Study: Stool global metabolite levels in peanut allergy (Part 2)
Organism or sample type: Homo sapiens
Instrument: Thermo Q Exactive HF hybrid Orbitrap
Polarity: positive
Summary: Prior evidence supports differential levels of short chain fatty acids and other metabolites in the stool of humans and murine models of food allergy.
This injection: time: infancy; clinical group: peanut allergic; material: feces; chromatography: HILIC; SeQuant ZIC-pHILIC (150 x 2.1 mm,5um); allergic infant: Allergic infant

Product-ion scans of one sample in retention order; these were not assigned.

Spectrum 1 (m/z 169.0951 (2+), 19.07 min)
strong (>30%): 169.0953 152.0706 134.0598
medium (5-30%): 85.9588 128.9536 85.9143 77.9471 78.6488 78.6187 85.9304

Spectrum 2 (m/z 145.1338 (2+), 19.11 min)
strong (>30%): 86.0971 128.1071 145.1336
medium (5-30%): 72.0816 69.0708 72.0454 121.9664 85.9419 85.8899 82.1495

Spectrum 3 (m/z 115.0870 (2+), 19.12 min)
strong (>30%): 98.0606 55.0551 115.0870 72.0816
medium (5-30%): 70.0658 56.0141 86.2758 82.4958 82.4806 131.7540

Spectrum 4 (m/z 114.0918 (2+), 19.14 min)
strong (>30%): 114.0918
medium (5-30%): 79.0550 69.0708
weak (<5%): 96.0813 78.5076 72.0816 68.0503 85.8018 85.7807 72.1019

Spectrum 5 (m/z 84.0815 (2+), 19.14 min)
strong (>30%): 84.0815
medium (5-30%): 56.0504
weak (<5%): 67.0550 55.0551 72.3263 72.4590 78.8424 86.3668 82.4481 69.4067

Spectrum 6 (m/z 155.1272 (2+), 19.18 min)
strong (>30%): 90.0953 137.1037
medium (5-30%): 155.1273 60.0575

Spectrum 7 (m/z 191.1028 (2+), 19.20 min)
strong (>30%): 84.0815 130.0864
medium (5-30%): 147.1125 191.1024 56.0505

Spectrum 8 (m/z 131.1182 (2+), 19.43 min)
strong (>30%): 114.0917 85.0847 72.0816
medium (5-30%): 131.1180 84.0817
weak (<5%): 79.4064 95.3915 86.8830

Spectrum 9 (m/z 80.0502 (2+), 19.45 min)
strong (>30%): 80.0502
weak (<5%): 53.0395

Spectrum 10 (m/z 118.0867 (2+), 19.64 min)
strong (>30%): 72.0817
medium (5-30%): 55.0552 101.0602 100.0760 72.8155 56.0503 75.9684 82.8710 82.8766 79.3313

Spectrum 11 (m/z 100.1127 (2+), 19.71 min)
strong (>30%): 83.0862 55.0551 100.1125
medium (5-30%): 56.0504 82.0658 75.8107 75.8529 64.4127 79.0763 77.9405

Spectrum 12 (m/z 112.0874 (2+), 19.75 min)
strong (>30%): 95.0610 112.0874
medium (5-30%): 83.0612 68.0503

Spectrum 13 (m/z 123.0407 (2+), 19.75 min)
strong (>30%): 100.0247
medium (5-30%): 118.0357 107.8693 80.0501 82.0145 75.4931 78.7811 75.4680 72.3708 78.9673

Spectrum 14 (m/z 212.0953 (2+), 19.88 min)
strong (>30%): 212.0952
weak (<5%): 58.0660 72.0816 123.0113 90.0921 88.0764 195.1132 59.0500 168.0692

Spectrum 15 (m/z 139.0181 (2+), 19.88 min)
strong (>30%): 56.9658 153.6211 107.8726 75.4455 78.8249 131.7095
medium (5-30%): 75.5079 96.2207 78.7791 70.6938

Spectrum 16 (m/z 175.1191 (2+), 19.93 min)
strong (>30%): 175.1191 70.0659 60.0565
medium (5-30%): 116.0708 158.0924 130.0972

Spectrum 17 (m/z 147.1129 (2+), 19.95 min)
strong (>30%): 84.0815 130.0864
medium (5-30%): 147.1125

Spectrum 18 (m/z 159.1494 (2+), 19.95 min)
strong (>30%): 86.0971 142.1227
medium (5-30%): 159.1493 69.0707
weak (<5%): 84.0815

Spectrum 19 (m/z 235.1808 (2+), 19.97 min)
strong (>30%): 86.0971 235.1807
medium (5-30%): 58.0660

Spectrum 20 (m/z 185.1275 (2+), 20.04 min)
strong (>30%): 185.1274 75.0763
medium (5-30%): 64.0509 122.0845 167.1035 138.1051

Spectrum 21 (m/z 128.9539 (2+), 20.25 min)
strong (>30%): 128.9538
medium (5-30%): 62.9826
weak (<5%): 79.2264 79.3397 72.7817 77.7668 72.8637 72.7738 86.6745 69.8919

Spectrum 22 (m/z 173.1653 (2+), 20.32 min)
strong (>30%): 86.0971 156.1383
medium (5-30%): 173.1652

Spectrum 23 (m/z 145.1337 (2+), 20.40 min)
strong (>30%): 128.1073 86.0970 145.1336
medium (5-30%): 72.0817 121.9664 72.0451 78.6754 77.9356 72.2063 78.5620

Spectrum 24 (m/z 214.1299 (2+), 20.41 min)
strong (>30%): 214.1297 155.0816
medium (5-30%): 98.0605 85.0403 197.1038 127.0865
weak (<5%): 70.0659 60.0566 78.8652 75.6228

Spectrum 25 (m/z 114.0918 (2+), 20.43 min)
strong (>30%): 114.0917
medium (5-30%): 79.0551 96.0812 69.0707
weak (<5%): 72.0814 68.0504 55.0552 96.2199 77.9368 75.8460

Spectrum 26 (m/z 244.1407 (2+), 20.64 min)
strong (>30%): 244.1405 185.0924
medium (5-30%): 155.0815 98.0607 85.0404 227.1137
weak (<5%): 137.0715 214.1302 70.0295 140.0708

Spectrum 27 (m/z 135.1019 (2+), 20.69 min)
strong (>30%): 73.0657
medium (5-30%): 96.2193 121.7806 70.6934 154.1324 86.7755 86.7106 83.6067 86.3563 77.8128

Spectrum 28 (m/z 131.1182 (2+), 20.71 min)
strong (>30%): 114.0918 72.0817
medium (5-30%): 131.1181 72.0451 75.4993 75.6850 79.0311 60.0452 72.4573
weak (<5%): 86.2337

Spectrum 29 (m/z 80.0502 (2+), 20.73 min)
strong (>30%): 80.0502
weak (<5%): 53.0394

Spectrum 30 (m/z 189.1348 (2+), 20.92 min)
strong (>30%): 189.1348 84.0814 144.1131
medium (5-30%): 172.1086 130.0868 172.1520
weak (<5%): 75.7244 72.6669 72.6710 79.0790

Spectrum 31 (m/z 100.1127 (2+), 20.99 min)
strong (>30%): 83.0862 55.0551 100.1129
medium (5-30%): 56.0505 66.9436 70.6979 86.4282 75.7421 86.3636 72.6188

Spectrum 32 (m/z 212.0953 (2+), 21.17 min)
strong (>30%): 212.0951
weak (<5%): 58.0660 123.0113 72.0815 90.0919 195.1128 168.0689 88.0763 70.0659 59.0500

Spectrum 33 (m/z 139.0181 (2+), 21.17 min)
strong (>30%): 56.9657 78.7410
medium (5-30%): 75.4247 82.2761 72.2987 86.0864 75.4182 82.3058 131.5359 77.9403

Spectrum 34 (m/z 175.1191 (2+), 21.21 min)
strong (>30%): 175.1191 70.0659 60.0565 116.0709
medium (5-30%): 158.0927 130.0974

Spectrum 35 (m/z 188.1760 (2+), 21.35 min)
strong (>30%): 188.1759 171.1495
medium (5-30%): 72.0816 100.0762 114.0917 84.0816 58.0660 117.1025
weak (<5%): 112.1125 131.1181

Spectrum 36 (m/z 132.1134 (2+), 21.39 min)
strong (>30%): 132.1133
medium (5-30%): 73.0657 90.0919 55.0552 60.0566 86.0971
weak (<5%): 86.3653 79.0201 72.5738 58.9362

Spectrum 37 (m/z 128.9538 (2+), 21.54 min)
strong (>30%): 128.9538
medium (5-30%): 62.9826
weak (<5%): 78.7047 78.7538 99.0469 69.3303 72.3865 107.8711 54.1225 121.7779

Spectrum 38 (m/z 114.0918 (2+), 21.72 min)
strong (>30%): 114.0917
medium (5-30%): 79.0551 96.0814
weak (<5%): 69.0707 97.0655 86.3580 79.0101 79.0797 75.7484 75.6381

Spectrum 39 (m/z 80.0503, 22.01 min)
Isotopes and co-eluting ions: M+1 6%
strong (>30%): 80.0502
weak (<5%): 53.0395

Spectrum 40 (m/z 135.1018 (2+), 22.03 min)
strong (>30%): 73.0657
medium (5-30%): 77.9412 86.3612 107.8753 82.3778 78.8330 75.3511 153.7871 72.2898 70.6954

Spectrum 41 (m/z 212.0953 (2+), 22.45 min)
strong (>30%): 212.0953
weak (<5%): 58.0660 72.0815 90.0919 123.0115 88.0765 59.0501 168.0694

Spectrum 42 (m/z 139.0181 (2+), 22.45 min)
strong (>30%): 56.9657 153.1957
medium (5-30%): 77.9518 78.5144 75.3222 78.6715 78.5194 89.9417 82.0441 75.3957

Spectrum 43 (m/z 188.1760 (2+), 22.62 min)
strong (>30%): 188.1759 72.0816 171.1494 100.0763
medium (5-30%): 117.1024 114.0918 58.0660
weak (<5%): 84.0815

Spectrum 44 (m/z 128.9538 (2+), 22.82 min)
strong (>30%): 128.9538
medium (5-30%): 62.9826
weak (<5%): 78.9842 72.5388 75.6610 132.0014 86.3282 72.5429 78.9414 82.5360

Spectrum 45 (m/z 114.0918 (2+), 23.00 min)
strong (>30%): 114.0918
medium (5-30%): 79.0551 69.0707
weak (<5%): 96.0814 86.3645 78.8715 69.4944 72.4391 75.5753 77.9421

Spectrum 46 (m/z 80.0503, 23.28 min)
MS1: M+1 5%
strong (>30%): 80.0503
weak (<5%): 53.0395

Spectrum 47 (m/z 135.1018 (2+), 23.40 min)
strong (>30%): 73.0657 154.0007
medium (5-30%): 72.5223 107.8766 79.0504 75.7237 79.0561 78.9741 72.6236 78.9597

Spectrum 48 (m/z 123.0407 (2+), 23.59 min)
strong (>30%): 100.0249
medium (5-30%): 118.0354 72.5589 90.2671 107.8860 72.4550 82.3976 86.3706 79.0566 72.4956

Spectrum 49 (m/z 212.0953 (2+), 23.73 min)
strong (>30%): 212.0954
medium (5-30%): 58.0661
weak (<5%): 72.0816 123.0114 90.0919 88.0764 168.0693 59.0500

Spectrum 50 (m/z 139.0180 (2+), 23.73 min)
strong (>30%): 56.9656
medium (5-30%): 153.4457 80.2877 107.8859 131.5571 75.5268 109.4871 78.6719 107.8938 77.9491

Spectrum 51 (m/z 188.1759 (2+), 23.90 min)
strong (>30%): 72.0816 188.1758 100.0763 171.1495
medium (5-30%): 117.1027 58.0661
weak (<5%): 78.8935 86.3422

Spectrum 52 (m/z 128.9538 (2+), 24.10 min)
strong (>30%): 128.9537
medium (5-30%): 62.9825
weak (<5%): 69.5689 86.2719 79.0062 75.6649 78.9346 79.1625 107.8748 82.6008

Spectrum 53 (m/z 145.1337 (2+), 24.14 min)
strong (>30%): 128.1074 86.0972 145.1333
medium (5-30%): 85.5656 121.9667 78.3167 81.8051 78.2916 114.7580 96.2227

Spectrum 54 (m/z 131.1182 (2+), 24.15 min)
strong (>30%): 114.0918 72.0815
medium (5-30%): 131.1180 107.8772 86.0260 82.4477 78.7235 78.8989 96.2234 82.2869

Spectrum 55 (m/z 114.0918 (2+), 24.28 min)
strong (>30%): 114.0917
medium (5-30%): 79.0550 69.0708
weak (<5%): 96.0814 72.3052 97.0653 86.3657 58.9377 69.3802 94.4303

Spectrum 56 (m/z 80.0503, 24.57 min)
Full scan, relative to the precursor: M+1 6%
strong (>30%): 80.0503
weak (<5%): 53.0395

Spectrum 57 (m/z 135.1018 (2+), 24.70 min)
strong (>30%): 73.0656
medium (5-30%): 78.5903 58.9350 99.2385 153.7437 78.7530 138.5673 78.7999 78.8568 82.1984

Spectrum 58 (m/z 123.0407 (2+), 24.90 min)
strong (>30%): 100.0249 118.0354
medium (5-30%): 80.0503 75.7325 78.9221 69.5577 79.0644 86.4167 96.2254 75.6045

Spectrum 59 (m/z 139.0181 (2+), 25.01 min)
strong (>30%): 56.9657
medium (5-30%): 78.8435 107.8798 78.7779 75.3871 78.8065 86.0143 153.4138 78.7938 131.5259

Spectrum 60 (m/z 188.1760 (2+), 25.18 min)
strong (>30%): 72.0816 188.1759 100.0763 171.1491
medium (5-30%): 117.1032
weak (<5%): 154.0086
